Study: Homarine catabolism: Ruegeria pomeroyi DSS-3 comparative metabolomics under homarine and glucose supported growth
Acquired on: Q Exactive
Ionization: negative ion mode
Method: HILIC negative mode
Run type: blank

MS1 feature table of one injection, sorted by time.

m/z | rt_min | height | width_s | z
117.0181 | 14.44 | 1.2e5 | 15 | -
156.9713 | 14.44 | 6.9e4 | 5 | -
154.9646 | 14.46 | 2.4e5 | 9 | -
176.9329 | 14.46 | 1.1e5 | 10 | -
684.9706 | 14.46 | 5.8e4 | 4 | -
336.8587 | 14.47 | 1.3e5 | 10 | -
149.0082 | 14.47 | 7.7e4 | 16 | -
133.0131 | 14.47 | 6.6e4 | 41 | -
492.8798 | 14.47 | 6.4e4 | 10 | -
284.2677 | 14.47 | 5.6e4 | 36 | -
96.9683 | 14.49 | 3.4e5 | 127 | -
252.9146 | 14.49 | 3.3e5 | 5 | -
528.9502 | 14.49 | 9.4e4 | 6 | -
272.9219 | 14.49 | 7.8e4 | 4 | -
156.9956 | 14.49 | 4.4e4 | 8 | -
191.0190 | 14.51 | 7.8e4 | 7 | -
237.1242 | 14.52 | 8.7e4 | 62 | -
262.9532 | 14.52 | 4.1e4 | 7 | -
238.8912 | 14.54 | 9.3e4 | 17 | -
61.0039 | 14.54 | 4.7e4 | 14 | -
96.9762 | 14.55 | 2.7e5 | 6 | -
358.8406 | 14.55 | 4.1e4 | 13 | -
254.8651 | 14.55 | 2.9e4 | 19 | -
158.9336 | 14.57 | 1.2e5 | 56 | -
61.0367 | 14.57 | 3.2e4 | 11 | -
456.8077 | 14.57 | 3.2e4 | 9 | -
107.0353 | 14.59 | 3.4e5 | 7 | -
260.8734 | 14.59 | 6.6e4 | 9 | -
174.9077 | 14.59 | 3.6e4 | 26 | -
129.0545 | 14.66 | 3.3e4 | 25 | -
239.1398 | 14.66 | 3.0e4 | 44 | -
235.1211 | 14.67 | 6.1e4 | 16 | -
108.0553 | 14.67 | 3.9e4 | 11 | -
110.0236 | 14.67 | 2.9e4 | 18 | -
233.9238 | 14.69 | 3.7e4 | 68 | -
185.0823 | 14.69 | 3.0e4 | 12 | -
121.0508 | 14.71 | 1.9e5 | 9 | -
122.0348 | 14.71 | 1.8e5 | 7 | -
65.9973 | 14.71 | 1.6e5 | 6 | -
66.0085 | 14.71 | 1.4e5 | 5 | -
108.0191 | 14.71 | 1.1e5 | 4 | -
93.0082 | 14.71 | 7.6e4 | 16 | -
69.0081 | 14.71 | 6.1e4 | 22 | -
67.0289 | 14.71 | 5.8e4 | 11 | -
135.0301 | 14.71 | 4.0e4 | 10 | -
184.0621 | 14.71 | 4.0e4 | 36 | -
160.0619 | 14.71 | 3.9e4 | 39 | -
216.0885 | 14.71 | 3.4e4 | 13 | -
189.0397 | 14.72 | 1.3e5 | 9 | -
235.9532 | 14.72 | 5.9e4 | 35 | -
313.9309 | 14.72 | 3.2e4 | 27 | -
232.9242 | 14.74 | 1.8e5 | 64 | -
61.0164 | 14.74 | 1.2e5 | 12 | -
236.9116 | 14.74 | 5.7e4 | 19 | -
314.8889 | 14.74 | 5.4e4 | 32 | -
208.9340 | 14.74 | 3.2e4 | 31 | -
214.0801 | 14.77 | 7.6e4 | 30 | -
166.0534 | 14.79 | 1.4e5 | 210 | -
274.8967 | 14.79 | 4.6e4 | 42 | -
336.8697 | 14.79 | 3.4e4 | 24 | -
224.9059 | 14.81 | 6.7e4 | 45 | -
177.0773 | 14.82 | 8.8e4 | 5 | -
116.0242 | 14.82 | 7.8e4 | 4 | -
119.0603 | 14.82 | 4.3e4 | 40 | -
228.0886 | 14.82 | 4.2e4 | 10 | -
225.0889 | 14.82 | 4.0e4 | 14 | -
264.8988 | 14.82 | 3.7e4 | 23 | -
203.0932 | 14.82 | 3.0e4 | 25 | -
200.0935 | 14.84 | 3.5e4 | 21 | -
155.9460 | 14.87 | 7.3e4 | 22 | -
210.0589 | 14.87 | 4.6e4 | 24 | -
156.0557 | 14.87 | 3.6e4 | 14 | -
175.0239 | 14.89 | 2.7e5 | 10 | -
98.9478 | 14.89 | 1.6e5 | 210 | -
174.9539 | 14.90 | 1.4e5 | 121 | -
210.0780 | 14.92 | 3.5e4 | 19 | -
100.0028 | 14.95 | 3.7e4 | 118 | -
258.8818 | 14.95 | 3.5e4 | 47 | -
61.0166 | 14.97 | 1.0e5 | 6 | -
216.9183 | 14.97 | 3.5e4 | 13 | -
173.9566 | 14.99 | 1.9e5 | 133 | -
209.0085 | 15.00 | 4.5e4 | 13 | -
61.0049 | 15.00 | 4.4e4 | 20 | -
61.0048 | 15.00 | 3.4e4 | 23 | -
78.9577 | 15.02 | 9.9e4 | 147 | -
135.0300 | 15.02 | 3.7e4 | 9 | -
159.8929 | 15.04 | 3.8e4 | 21 | -
239.8709 | 15.05 | 7.5e4 | 19 | -
65.0132 | 15.07 | 2.4e5 | 15 | -
122.0348 | 15.07 | 1.6e5 | 26 | -
125.0345 | 15.07 | 9.1e4 | 35 | -
242.8727 | 15.07 | 5.5e4 | 27 | -
94.0034 | 15.07 | 4.0e4 | 10 | -
76.9867 | 15.07 | 3.9e4 | 13 | -
146.0543 | 15.07 | 3.4e4 | 10 | -
72.9918 | 15.07 | 3.3e4 | 17 | -
107.0238 | 15.08 | 1.3e5 | 34 | -
166.0614 | 15.08 | 4.9e4 | 6 | -
316.8474 | 15.08 | 4.0e4 | 16 | -
178.0614 | 15.08 | 3.2e4 | 35 | -
